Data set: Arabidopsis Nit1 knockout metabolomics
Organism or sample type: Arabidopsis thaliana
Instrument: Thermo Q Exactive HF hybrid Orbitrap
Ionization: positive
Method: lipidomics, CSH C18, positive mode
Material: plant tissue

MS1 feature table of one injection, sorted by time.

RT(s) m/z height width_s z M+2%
499 229.1955 7.2e5 3 - -
499 170.4098 4.9e5 4 - -
500 128.0622 8.0e5 4 - -
500 163.1483 2.0e6 4 - -
500 147.1170 8.8e5 5 - -
500 693.8110 6.7e5 3 - -
500 261.2581 5.7e5 2 - -
500 531.4934 2.8e6 4 - -
500 421.3833 1.4e6 4 - -
500 353.3209 1.4e6 5 1 -
500 159.1171 9.4e5 3 - -
500 543.4935 7.6e5 5 1 -
500 123.1170 6.7e5 4 - -
500 192.1831 6.3e5 3 - -
500 490.4498 5.8e5 4 - -
501 716.5972 4.9e6 5 - -
501 850.6184 4.1e6 4 1 22
501 863.6747 1.7e6 5 - -
501 393.3524 1.1e6 4 - -
501 313.2894 1.0e6 6 - -
501 464.4339 7.8e5 4 - -
501 681.5641 7.8e5 3 - -
501 517.4775 7.0e5 2 - -
501 557.5087 6.2e5 4 - -
501 721.9901 8.0e5 5 - -
501 215.1798 5.2e5 5 - -
502 737.6005 2.9e6 5 1 18
502 716.6134 2.1e6 2 - -
502 717.6153 1.6e6 2 - -
502 714.0317 7.3e5 2 - -
502 779.5853 8.4e5 3 1 -
503 131.1626 2.2e6 14 - -
503 698.5898 1.5e6 5 1 -
503 784.5503 7.4e5 3 - -
503 868.0372 5.1e5 3 1 -
503 817.6117 5.0e5 3 - -
503 214.0722 4.9e5 7 - -
504 813.6597 7.8e5 3 - -
504 803.7111 5.0e5 3 - -
504 245.0655 2.7e6 3 - -
504 245.3155 2.5e6 3 - -
504 245.5652 2.4e6 3 2 -
504 1007.2906 2.2e6 4 1 103
504 1031.2911 2.2e6 3 1 89
504 981.4005 1.6e6 3 1 44
504 245.0736 1.6e6 4 - -
504 245.8150 1.5e6 3 - -
504 245.3237 1.4e6 3 - -
504 245.5733 1.3e6 3 2 -
504 1050.3578 1.1e6 3 1 93
504 965.2557 9.8e5 3 1 78
504 245.8231 8.4e5 3 - -
504 216.9231 5.5e5 10 - -
504 304.2091 5.3e5 1 - -
504 492.4056 5.0e5 7 - -
505 981.3727 1.2e6 3 - -
505 679.6191 1.0e6 3 - -
506 719.6115 1.4e6 4 1 -
506 1024.8040 1.0e6 4 1 29
506 831.5062 1.0e6 4 1 32
506 1029.7598 6.5e5 3 1 -
506 742.6884 5.4e5 3 - -
506 697.6299 1.7e6 4 1 17
507 864.7080 3.1e6 4 1 23
507 869.6660 1.4e6 4 1 -
508 941.6533 2.5e6 5 1 24
508 658.6142 7.0e5 4 1 -
509 696.6881 1.7e6 4 1 13
509 746.6826 1.0e6 4 - -
509 216.1546 7.7e5 3 - -
509 951.7389 7.3e5 3 1 31
509 902.5896 5.9e5 4 - -
509 638.5886 5.6e5 5 1 -
509 216.4054 4.8e5 4 - -
509 226.9517 6.3e5 11 - -
510 747.6863 6.1e5 4 - -
510 708.6879 5.0e5 3 1 -
510 795.6303 4.0e6 4 1 19
510 817.6123 3.5e6 4 - -
510 814.6636 2.6e6 4 - -
510 660.6303 8.7e5 4 1 -
510 912.6579 6.4e5 4 1 -
510 819.6191 6.3e5 4 - -
512 818.6156 2.1e6 4 - -
512 815.6670 5.6e5 4 - -
512 918.7559 1.5e6 4 1 22
512 911.6542 8.5e5 4 - -
512 840.6887 8.2e5 4 1 20
512 960.8041 6.3e5 4 - -
512 209.0812 1.1e6 6 - -
512 800.7294 8.1e5 4 1 21
512 917.7358 6.2e5 4 - -
512 666.5835 6.1e5 5 1 -
512 167.0342 5.1e5 20 - -
513 240.2689 1.5e6 3 1 -
513 718.6874 2.0e6 4 1 14
513 870.6958 4.9e5 4 1 -
514 836.7295 6.9e5 4 1 23
514 831.5056 6.6e5 4 1 -
515 597.4889 1.8e6 4 1 -
